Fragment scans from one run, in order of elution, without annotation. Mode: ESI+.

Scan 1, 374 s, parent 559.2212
	(149.0608) 17
	(149.0941) 19
	(155.1061) 22
	(167.0679) 17
	(167.1089) 51
	(177.0542) 100
	(185.1147) 20
	(195.0650) 60
	(343.1512) 40
	(361.1664) 31

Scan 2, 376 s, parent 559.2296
	(149.0598) 15
	(149.0947) 17
	(155.1058) 21
	(167.1081) 50
	(177.0544) 100
	(178.0579) 18
	(185.1155) 27
	(195.0663) 58
	(343.1556) 38
	(361.1679) 22

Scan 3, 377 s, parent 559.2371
	(121.1006) 18
	(149.0618) 16
	(149.0929) 20
	(155.1072) 27
	(167.1071) 46
	(177.0561) 100
	(185.1201) 20
	(195.0665) 53
	(343.1539) 43
	(361.1657) 27

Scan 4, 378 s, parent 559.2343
	(149.0601) 24
	(149.0947) 20
	(155.1069) 32
	(167.1058) 52
	(177.0559) 100
	(178.0562) 15
	(185.1188) 17
	(195.0653) 60
	(343.1554) 45
	(361.1638) 24

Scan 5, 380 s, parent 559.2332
	(121.1008) 15
	(149.0613) 17
	(149.0969) 23
	(155.1077) 25
	(167.1070) 55
	(177.0546) 100
	(178.0569) 13
	(195.0663) 57
	(343.1552) 49
	(361.1642) 28

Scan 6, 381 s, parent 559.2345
	(149.0598) 22
	(149.0962) 17
	(155.1066) 24
	(167.0714) 12
	(167.1065) 52
	(177.0550) 100
	(185.1178) 17
	(195.0664) 46
	(343.1555) 41
	(361.1659) 23

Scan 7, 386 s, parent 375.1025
	(103.0539) 5
	(121.0631) 28
	(135.0471) 5
	(149.0607) 39
	(150.0845) 4
	(163.0392) 100
	(164.0420) 12
	(177.0556) 45
	(181.0507) 14
	(311.0992) 8

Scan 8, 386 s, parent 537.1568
	(149.0586) 20
	(151.0810) 12
	(163.0383) 100
	(164.0425) 14
	(177.0531) 50
	(179.0703) 40
	(181.0517) 37
	(197.0781) 16
	(331.1554) 26
	(357.1010) 20

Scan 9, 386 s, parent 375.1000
	(105.0709) 7
	(121.0648) 7
	(149.0598) 49
	(163.0399) 100
	(164.0462) 6
	(177.0557) 41
	(181.0466) 18
	(181.0880) 7
	(195.0672) 6
	(311.0900) 6

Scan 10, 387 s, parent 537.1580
	(149.0591) 11
	(163.0414) 100
	(164.0413) 9
	(177.0529) 35
	(179.0707) 36
	(181.0528) 27
	(195.0695) 14
	(197.0837) 16
	(331.1539) 15
	(357.1142) 14

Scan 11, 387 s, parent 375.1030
	(103.0509) 5
	(121.0636) 9
	(149.0589) 34
	(163.0398) 100
	(164.0437) 11
	(177.0539) 37
	(178.0645) 5
	(181.0520) 11
	(195.0629) 9
	(293.0781) 5

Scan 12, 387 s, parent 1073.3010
	(163.0388) 38
	(177.0550) 22
	(181.0486) 15
	(195.0651) 19
	(357.0978) 100
	(358.0976) 20
	(375.1077) 100
	(376.1145) 19
	(377.1211) 10
	(537.1684) 8

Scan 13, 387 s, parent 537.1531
	(151.0758) 12
	(161.0619) 9
	(163.0388) 100
	(164.0427) 11
	(177.0540) 51
	(179.0687) 57
	(181.0515) 41
	(195.0692) 14
	(197.0807) 31
	(331.1496) 11

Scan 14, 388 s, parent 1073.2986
	(163.0389) 46
	(177.0550) 17
	(181.0501) 14
	(195.0659) 22
	(357.0972) 71
	(358.0988) 9
	(375.1083) 100
	(376.1080) 23
	(377.1206) 12
	(537.1536) 17

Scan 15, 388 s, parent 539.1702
	(151.0732) 33
	(161.0604) 23
	(163.0381) 83
	(177.0546) 33
	(177.0884) 14
	(178.0594) 16
	(179.0715) 100
	(181.0500) 70
	(197.0806) 72
	(331.1565) 20

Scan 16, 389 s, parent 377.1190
	(121.0640) 19
	(149.0585) 43
	(150.0607) 15
	(151.0753) 9
	(163.0393) 100
	(164.0401) 19
	(177.0533) 41
	(178.0598) 13
	(179.0682) 12
	(181.0514) 17

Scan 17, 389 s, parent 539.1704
	(151.0738) 12
	(161.0607) 20
	(163.0409) 61
	(164.0424) 16
	(177.0526) 16
	(179.0708) 100
	(180.0725) 11
	(181.0499) 62
	(197.0796) 76
	(331.1544) 12

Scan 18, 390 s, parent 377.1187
	(121.0639) 11
	(149.0622) 23
	(150.0607) 7
	(151.0750) 8
	(163.0395) 100
	(164.0411) 17
	(177.0569) 35
	(178.0550) 8
	(179.0732) 11
	(181.0454) 9

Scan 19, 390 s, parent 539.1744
	(151.0755) 20
	(161.0614) 11
	(163.0402) 67
	(177.0565) 16
	(179.0692) 100
	(180.0725) 18
	(181.0511) 75
	(182.0560) 17
	(197.0820) 55
	(198.0922) 10

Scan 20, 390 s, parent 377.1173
	(121.0616) 11
	(149.0596) 31
	(151.0734) 15
	(161.0611) 9
	(163.0390) 100
	(164.0396) 24
	(177.0508) 24
	(178.0546) 10
	(179.0741) 11
	(181.0515) 20

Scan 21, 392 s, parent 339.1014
	(81.0353) 11
	(117.0288) 5
	(133.0977) 5
	(145.0313) 19
	(155.0554) 7
	(162.0949) 5
	(176.0529) 7
	(177.0566) 100
	(178.0564) 16
	(225.0894) 13

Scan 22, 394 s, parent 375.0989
	(121.0648) 9
	(149.0588) 29
	(159.0432) 7
	(163.0386) 100
	(164.0414) 11
	(177.0551) 28
	(178.0593) 5
	(181.0518) 11
	(195.0668) 6
	(293.0895) 4

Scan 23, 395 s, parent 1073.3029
	(163.0392) 37
	(177.0578) 10
	(181.0485) 9
	(195.0651) 16
	(357.0965) 61
	(358.1026) 12
	(375.1074) 100
	(376.1150) 19
	(377.1188) 11
	(537.1718) 9

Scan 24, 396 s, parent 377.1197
	(121.0647) 17
	(149.0611) 24
	(151.0764) 18
	(161.0622) 13
	(163.0395) 100
	(164.0448) 19
	(177.0553) 29
	(179.0725) 20
	(181.0490) 23
	(311.1010) 8

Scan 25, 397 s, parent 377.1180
	(121.0625) 21
	(133.0632) 10
	(149.0594) 25
	(151.0781) 18
	(161.0595) 18
	(163.0393) 100
	(164.0425) 16
	(177.0561) 20
	(179.0711) 26
	(181.0492) 31

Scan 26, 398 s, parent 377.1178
	(133.0647) 14
	(149.0562) 10
	(151.0766) 21
	(161.0620) 15
	(163.0401) 100
	(164.0420) 17
	(177.0561) 11
	(179.0728) 29
	(181.0518) 13
	(197.0807) 10

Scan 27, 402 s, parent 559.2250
	(121.1030) 16
	(149.0943) 24
	(167.1061) 51
	(177.0534) 100
	(178.0555) 26
	(179.0710) 10
	(185.1152) 28
	(195.0644) 20
	(343.1497) 12
	(361.1662) 15

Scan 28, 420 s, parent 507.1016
	(163.0403) 23
	(177.0563) 13
	(274.1935) 5
	(307.1538) 7
	(327.1920) 6
	(331.0816) 100
	(332.0845) 22
	(333.1021) 12

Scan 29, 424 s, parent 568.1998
	(149.0641) 8
	(167.0714) 8
	(177.0538) 100
	(178.0564) 12
	(195.0649) 72
	(196.0701) 10
	(321.0980) 8
	(339.1042) 11
	(353.0999) 9
	(371.1290) 7

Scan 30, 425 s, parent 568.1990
	(149.0585) 10
	(167.0686) 15
	(177.0555) 100
	(178.0582) 9
	(195.0653) 80
	(196.0672) 11
	(321.0994) 5
	(322.1015) 6
	(339.1071) 13
	(371.1290) 7

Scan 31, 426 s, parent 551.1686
	(125.0239) 9
	(149.0590) 12
	(177.0546) 100
	(178.0575) 9
	(195.0647) 43
	(247.0606) 10
	(265.0714) 13
	(343.1122) 9
	(353.1017) 9
	(371.1155) 16

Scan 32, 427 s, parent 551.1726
	(149.0627) 10
	(177.0544) 100
	(178.0595) 9
	(195.0658) 29
	(247.0650) 12
	(265.0697) 9
	(335.0913) 10
	(343.1172) 9
	(353.1039) 8
	(371.1171) 16

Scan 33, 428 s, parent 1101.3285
	(177.0539) 100
	(178.0594) 12
	(195.0674) 96
	(339.1080) 38
	(353.1010) 10
	(357.1124) 13
	(371.1127) 89
	(372.1119) 16
	(389.1250) 65
	(390.1252) 13

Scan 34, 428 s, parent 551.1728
	(149.0607) 10
	(177.0555) 100
	(178.0597) 12
	(195.0655) 45
	(247.0615) 13
	(265.0743) 7
	(325.1049) 9
	(335.0914) 8
	(353.1079) 6
	(371.1106) 18

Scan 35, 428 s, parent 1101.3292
	(177.0546) 85
	(178.0603) 11
	(195.0666) 100
	(265.0695) 12
	(339.1108) 29
	(357.1227) 13
	(371.1143) 82
	(372.1194) 18
	(389.1226) 59
	(390.1221) 19

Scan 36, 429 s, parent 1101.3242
	(177.0532) 100
	(178.0572) 12
	(195.0664) 85
	(265.0718) 19
	(339.1042) 56
	(357.1205) 19
	(371.1139) 87
	(372.1179) 16
	(389.1247) 52
	(390.1257) 16

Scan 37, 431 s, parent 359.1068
	(81.0721) 7
	(107.0510) 7
	(119.0508) 6
	(121.0640) 19
	(147.0448) 100
	(148.0468) 12
	(149.0616) 34
	(165.0523) 19
	(177.0550) 50
	(178.0542) 18

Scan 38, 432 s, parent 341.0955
	(107.0504) 17
	(119.0471) 18
	(131.0483) 9
	(147.0452) 100
	(148.0461) 13
	(161.0580) 8
	(165.0509) 8
	(175.0423) 25
	(177.0537) 42
	(201.0565) 8

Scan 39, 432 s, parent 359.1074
	(91.0563) 6
	(121.0649) 9
	(147.0442) 100
	(148.0475) 10
	(149.0600) 21
	(159.0466) 6
	(165.0567) 12
	(177.0579) 23
	(178.0609) 6
	(195.0700) 5

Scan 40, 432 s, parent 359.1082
	(81.0671) 7
	(91.0522) 6
	(119.0494) 5
	(121.0642) 19
	(147.0442) 100
	(148.0489) 9
	(149.0596) 25
	(165.0566) 18
	(177.0544) 42
	(179.0730) 5

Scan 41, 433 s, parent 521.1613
	(147.0435) 100
	(161.0661) 12
	(163.0397) 16
	(165.0566) 65
	(167.0699) 10
	(177.0569) 29
	(179.0705) 50
	(195.0724) 17
	(197.0794) 30
	(361.0886) 12

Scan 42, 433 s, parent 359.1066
	(121.0632) 15
	(133.0629) 6
	(147.0444) 100
	(148.0487) 7
	(149.0584) 31
	(165.0536) 10
	(177.0561) 30
	(178.0593) 6
	(195.0657) 7
	(267.1048) 5

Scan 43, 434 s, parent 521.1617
	(133.0632) 8
	(147.0440) 100
	(149.0578) 8
	(151.0742) 7
	(163.0397) 16
	(165.0553) 37
	(177.0568) 32
	(179.0722) 47
	(197.0818) 29
	(341.1123) 7

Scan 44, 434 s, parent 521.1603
	(147.0430) 100
	(148.0489) 10
	(149.0620) 10
	(163.0392) 17
	(165.0557) 61
	(177.0539) 50
	(179.0700) 92
	(195.0660) 12
	(197.0824) 41
	(341.0977) 22

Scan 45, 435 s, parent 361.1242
	(119.0535) 7
	(121.0676) 7
	(147.0440) 100
	(148.0474) 26
	(149.0579) 27
	(161.0625) 10
	(165.0582) 29
	(177.0541) 40
	(179.0662) 12
	(195.0631) 8

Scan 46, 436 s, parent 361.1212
	(121.0649) 11
	(133.0634) 9
	(147.0430) 100
	(148.0473) 14
	(149.0607) 25
	(151.0742) 9
	(161.0625) 10
	(165.0541) 19
	(177.0525) 25
	(179.0638) 11

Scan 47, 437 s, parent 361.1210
	(81.0692) 12
	(133.0638) 8
	(147.0450) 100
	(148.0471) 18
	(149.0630) 15
	(151.0778) 17
	(161.0662) 8
	(165.0534) 19
	(177.0557) 21
	(179.0698) 20

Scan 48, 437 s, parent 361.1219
	(91.0547) 10
	(119.0510) 15
	(147.0435) 100
	(148.0458) 21
	(149.0582) 24
	(151.0763) 11
	(161.0555) 17
	(165.0567) 18
	(177.0539) 19
	(179.0690) 20

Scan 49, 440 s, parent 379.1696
	(81.0705) 12
	(121.0636) 23
	(123.1157) 10
	(149.0608) 100
	(150.0662) 7
	(167.0685) 12
	(177.0546) 52
	(178.0536) 6
	(195.0634) 9
	(196.0723) 7

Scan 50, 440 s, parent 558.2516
	(149.0597) 7
	(149.0959) 12
	(167.0737) 6
	(167.1041) 18
	(177.0551) 100
	(178.0572) 9
	(195.0668) 30
	(343.1544) 32
	(344.1578) 8
	(361.1686) 14

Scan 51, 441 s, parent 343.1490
	(79.0554) 31
	(93.0699) 60
	(121.1013) 33
	(131.0498) 14
	(149.0954) 98
	(150.1014) 11
	(159.0434) 34
	(175.0397) 12
	(177.0545) 100
	(178.0582) 17

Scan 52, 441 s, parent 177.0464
	(77.0387) 100
	(79.0539) 41
	(89.0378) 14
	(91.0547) 65
	(93.0709) 39
	(103.0551) 78
	(105.0663) 46
	(121.0648) 44
	(131.0487) 66
	(159.0446) 24

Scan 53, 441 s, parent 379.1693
	(81.0684) 5
	(121.0644) 29
	(122.0641) 5
	(149.0607) 100
	(150.0627) 10
	(167.0701) 11
	(177.0565) 52
	(178.0574) 5
	(195.0663) 9

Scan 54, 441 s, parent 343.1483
	(79.0542) 18
	(93.0698) 48
	(103.0544) 11
	(121.1005) 35
	(131.0486) 16
	(149.0961) 100
	(159.0431) 27
	(175.0378) 11
	(177.0548) 92
	(178.0587) 12

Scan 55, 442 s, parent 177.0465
	(77.0374) 100
	(79.0530) 32
	(91.0539) 50
	(93.0695) 42
	(95.0460) 15
	(103.0550) 80
	(105.0695) 46
	(121.0653) 29
	(131.0494) 34
	(159.0457) 16

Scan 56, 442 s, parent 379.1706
	(81.0691) 6
	(121.0637) 19
	(149.0601) 100
	(150.0607) 10
	(159.0422) 5
	(167.0719) 12
	(177.0540) 60
	(178.0592) 6
	(195.0627) 18

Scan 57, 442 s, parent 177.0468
	(77.0377) 100
	(79.0538) 34
	(91.0545) 44
	(93.0707) 39
	(103.0547) 88
	(105.0697) 59
	(121.0644) 32
	(131.0489) 60
	(149.0593) 18
	(159.0447) 27

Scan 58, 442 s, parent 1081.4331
	(177.0562) 18
	(195.0668) 17
	(343.1540) 37
	(344.1588) 6
	(361.1648) 80
	(362.1696) 16
	(379.1761) 100
	(380.1773) 22

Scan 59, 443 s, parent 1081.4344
	(177.0545) 22
	(195.0653) 19
	(343.1522) 37
	(344.1612) 6
	(361.1649) 84
	(362.1693) 16
	(379.1749) 100
	(380.1783) 20
	(381.1796) 4
	(541.2253) 5

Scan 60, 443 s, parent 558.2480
	(149.0595) 6
	(149.0955) 7
	(167.0753) 5
	(167.1046) 14
	(177.0549) 100
	(178.0579) 17
	(195.0643) 29
	(343.1534) 26
	(344.1573) 5
	(361.1642) 18

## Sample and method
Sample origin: Eremophila platycalyx
Instrument: micrOTOF-Q II
This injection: material: leaf extract; phylogenetic clade: h11; setting: eremean
Project: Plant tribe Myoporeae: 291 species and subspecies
